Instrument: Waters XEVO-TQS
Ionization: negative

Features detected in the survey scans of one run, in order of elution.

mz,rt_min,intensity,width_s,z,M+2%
465.105,5.81,1.5e7,12,-,-
465.169,5.81,1.4e7,12,-,-
464.785,5.81,1.4e7,10,-,-
465.233,5.81,1.4e7,10,-,-
465.361,5.81,1.4e7,18,-,-
464.593,5.81,1.4e7,8,-,-
465.041,5.81,1.3e7,12,-,-
465.425,5.81,1.2e7,14,-,-
464.529,5.81,1.0e7,12,-,-
465.553,5.81,1.0e7,8,-,-
464.657,5.81,9.9e6,12,-,-
295.689,5.81,7.7e6,18,-,-
296.393,5.81,4.4e6,10,-,-
287.173,5.81,4.1e6,16,-,-
304.781,5.81,3.5e6,8,-,-
287.301,5.81,3.2e6,16,-,-
269.180,5.81,2.5e6,10,-,-
61.955,5.85,1.1e7,82,-,-
62.211,5.85,1.0e7,80,-,-
223.525,5.85,4.4e6,69,-,-
224.101,5.85,3.6e6,27,-,-
123.691,5.85,3.3e6,14,-,-
325.591,5.85,2.6e6,20,-,-
135.539,5.88,1.7e7,47,-,-
135.474,5.88,1.4e7,69,-,-
61.699,5.88,1.2e7,98,-,-
61.507,5.88,7.6e6,61,-,-
219.170,5.88,5.5e6,84,-,-
224.165,5.88,4.9e6,16,-,-
287.045,5.88,4.4e6,31,-,-
123.819,5.88,3.8e6,57,-,-
118.760,5.91,4.7e6,10,-,-
223.973,5.91,4.6e6,18,-,-
340.638,5.91,3.8e6,12,-,-
326.807,5.91,3.4e6,14,-,-
283.011,5.95,1.3e7,14,-,-
282.691,5.95,1.1e7,10,-,-
282.883,5.95,1.0e7,14,-,-
283.075,5.95,9.2e6,10,-,-
283.459,5.95,9.0e6,14,-,-
283.395,5.95,8.6e6,12,-,-
282.755,5.95,8.3e6,14,-,-
282.947,5.95,8.1e6,16,-,-
283.331,5.95,7.0e6,18,-,-
283.203,5.95,6.4e6,18,-,-
61.443,5.95,5.6e6,49,-,-
326.871,5.95,4.5e6,14,-,-
309.519,5.98,1.2e7,16,-,-
309.263,5.98,1.0e7,16,-,-
309.391,5.98,9.7e6,16,-,-
213.535,5.98,8.9e6,41,-,-
309.584,5.98,6.5e6,12,-,-
209.245,5.98,4.5e6,18,-,-
209.053,5.98,4.3e6,18,-,-
287.365,5.98,3.4e6,18,-,-
309.071,6.02,1.2e7,16,-,-
308.943,6.02,1.1e7,16,-,-
309.007,6.02,1.1e7,18,-,-
309.327,6.02,1.1e7,20,-,-
309.199,6.02,1.0e7,18,-,-
308.879,6.02,1.0e7,16,-,-
308.815,6.02,9.8e6,18,-,-
308.751,6.02,9.1e6,20,-,-
308.687,6.02,8.9e6,12,-,-
309.455,6.02,8.3e6,14,-,-
209.117,6.02,3.0e6,14,-,-
479.510,6.05,1.9e7,10,-,-
478.550,6.05,1.9e7,10,-,-
479.382,6.05,1.8e7,8,-,-
479.574,6.05,1.7e7,8,-,-
478.486,6.05,1.6e7,12,-,-
479.638,6.05,1.3e7,10,-,-
309.135,6.05,1.1e7,16,-,-
479.766,6.05,1.1e7,10,-,-
479.702,6.05,8.3e6,10,-,-
170.247,6.05,7.5e6,41,-,-
478.422,6.05,6.3e6,8,-,-
479.894,6.05,6.2e6,8,-,-
224.037,6.05,4.8e6,10,-,-
223.781,6.05,4.5e6,77,-,-
225.061,6.05,4.3e6,20,-,-
336.540,6.05,4.3e6,22,-,-
224.549,6.05,3.8e6,22,-,-
226.918,6.05,3.5e6,20,-,-
61.891,6.08,1.2e7,126,-,-
218.658,6.08,5.9e6,73,-,-
219.234,6.08,5.5e6,96,-,-
226.790,6.08,3.8e6,31,-,-
136.307,6.12,2.0e7,61,-,-
296.457,6.12,1.7e7,12,-,-
299.659,6.12,1.5e7,10,-,-
468.818,6.12,1.5e7,16,-,-
468.690,6.12,1.4e7,8,-,-
170.183,6.12,1.2e7,39,-,-
469.459,6.12,1.1e7,14,-,-
427.010,6.12,7.3e6,12,-,-
219.106,6.12,7.2e6,67,-,-
118.824,6.12,6.7e6,16,-,-
426.626,6.12,6.1e6,12,-,-
119.016,6.12,6.0e6,18,-,-
